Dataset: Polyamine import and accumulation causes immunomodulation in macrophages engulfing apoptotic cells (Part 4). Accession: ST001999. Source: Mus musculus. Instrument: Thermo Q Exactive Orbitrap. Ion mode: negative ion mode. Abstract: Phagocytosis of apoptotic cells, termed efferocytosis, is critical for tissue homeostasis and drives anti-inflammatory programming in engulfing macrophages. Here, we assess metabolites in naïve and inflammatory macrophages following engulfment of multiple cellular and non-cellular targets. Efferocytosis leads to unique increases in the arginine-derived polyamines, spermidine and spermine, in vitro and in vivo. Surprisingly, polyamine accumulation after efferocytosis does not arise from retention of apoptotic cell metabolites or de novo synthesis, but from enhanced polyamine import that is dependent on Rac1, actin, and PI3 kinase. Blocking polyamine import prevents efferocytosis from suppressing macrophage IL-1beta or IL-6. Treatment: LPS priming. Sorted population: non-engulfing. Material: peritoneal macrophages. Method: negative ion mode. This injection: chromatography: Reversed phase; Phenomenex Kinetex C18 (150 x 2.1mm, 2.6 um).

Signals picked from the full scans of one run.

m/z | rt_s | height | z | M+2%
173.995 | 31 | 2.6e6 | 2 | -
83.024 | 31 | 2.2e6 | - | -
86.023 | 31 | 6.3e5 | - | -
74.023 | 31 | 6.0e5 | - | -
68.013 | 31 | 5.9e5 | - | -
72.008 | 31 | 4.3e5 | - | -
174.993 | 31 | 3.2e5 | 2 | -
352.996 | 31 | 2.9e5 | - | -
695.013 | 31 | 2.3e5 | 1 | 74
343.995 | 31 | 1.5e6 | 1 | 11
173.499 | 31 | 6.8e5 | - | -
351.012 | 31 | 4.4e5 | 1 | -
677.040 | 31 | 3.6e5 | 1 | 46
85.003 | 31 | 2.6e5 | - | -
164.956 | 31 | 2.2e5 | - | -
503.035 | 31 | 1.9e5 | 1 | -
96.968 | 32 | 1.3e7 | - | -
174.946 | 32 | 2.9e5 | - | -
164.512 | 32 | 4.8e6 | - | -
74.023 | 32 | 5.2e5 | - | -
115.039 | 32 | 3.4e5 | - | -
448.989 | 32 | 3.2e5 | - | -
338.988 | 32 | 4.8e5 | 1 | -
757.045 | 32 | 3.2e5 | 1 | -
153.867 | 32 | 1.8e5 | - | -
543.037 | 33 | 1.8e5 | 2 | -
659.068 | 33 | 4.2e5 | 1 | -
165.008 | 33 | 2.5e5 | 2 | -
494.049 | 33 | 2.1e5 | 2 | -
329.030 | 33 | 1.2e7 | 1 | 1
166.007 | 33 | 9.6e5 | 2 | -
378.018 | 33 | 8.7e5 | 1 | 6
351.997 | 33 | 7.1e5 | - | -
233.077 | 33 | 3.7e5 | 1 | -
353.995 | 33 | 3.5e5 | - | -
96.968 | 34 | 8.6e7 | - | -
164.010 | 34 | 4.5e7 | 2 | -
291.083 | 34 | 2.4e7 | 1 | 2
132.945 | 34 | 1.7e7 | - | -
427.007 | 34 | 3.5e6 | 1 | -
261.073 | 34 | 1.2e6 | 1 | -
289.068 | 34 | 1.2e6 | 1 | 12
208.866 | 34 | 7.4e5 | - | -
201.087 | 34 | 6.9e5 | 1 | -
132.029 | 34 | 6.9e5 | 1 | -
157.097 | 34 | 3.2e5 | - | -
215.067 | 34 | 3.2e5 | - | -
333.023 | 34 | 2.4e5 | - | -
445.981 | 34 | 2.3e5 | - | -
562.930 | 34 | 2.2e5 | 1 | -
378.520 | 34 | 1.8e5 | 2 | -
245.077 | 34 | 1.8e5 | - | -
329.532 | 34 | 1.8e5 | - | -
78.957 | 34 | 8.2e6 | - | -
174.040 | 34 | 1.2e6 | 1 | -
206.869 | 34 | 1.2e6 | - | -
168.990 | 34 | 3.6e5 | - | -
145.037 | 34 | 3.1e5 | - | -
268.870 | 34 | 9.6e5 | - | -
170.832 | 34 | 6.9e5 | - | -
168.835 | 34 | 4.7e5 | - | -
446.975 | 34 | 4.4e5 | - | -
184.985 | 34 | 4.2e5 | - | -
270.867 | 34 | 3.7e5 | - | -
172.829 | 34 | 3.2e5 | 1 | 47
389.060 | 35 | 1.1e6 | 1 | -
524.984 | 35 | 9.0e5 | 1 | -
194.936 | 35 | 5.9e5 | - | -
330.870 | 35 | 5.0e5 | - | -
366.847 | 35 | 2.7e5 | - | -
622.961 | 35 | 2.6e5 | - | -
444.980 | 35 | 1.2e6 | - | -
80.973 | 35 | 5.0e5 | - | -
428.847 | 35 | 5.5e5 | - | -
526.824 | 36 | 5.1e5 | - | -
542.957 | 36 | 5.0e5 | - | -
624.801 | 36 | 3.7e5 | - | -
117.018 | 36 | 3.5e5 | - | -
640.933 | 36 | 2.4e5 | - | -
544.951 | 36 | 2.3e5 | - | -
132.945 | 36 | 3.7e7 | 1 | 35
78.957 | 36 | 1.4e7 | - | -
136.890 | 36 | 1.2e6 | - | -
87.971 | 36 | 4.1e5 | - | -
174.946 | 36 | 3.8e5 | - | -
96.968 | 36 | 1.4e8 | 1 | 1
194.945 | 36 | 2.9e7 | 1 | 2
292.923 | 36 | 4.6e6 | - | -
134.893 | 36 | 3.6e6 | - | -
191.019 | 36 | 1.0e6 | - | -
129.018 | 36 | 8.2e5 | 1 | -
390.900 | 36 | 7.1e5 | - | -
158.924 | 36 | 3.6e5 | - | -
123.968 | 36 | 2.2e5 | - | -
510.859 | 36 | 2.1e5 | - | -
488.877 | 36 | 1.8e5 | - | -
78.957 | 37 | 1.5e7 | - | -
176.935 | 37 | 1.4e7 | - | -
122.968 | 37 | 3.8e6 | - | -
103.013 | 37 | 2.0e6 | - | -
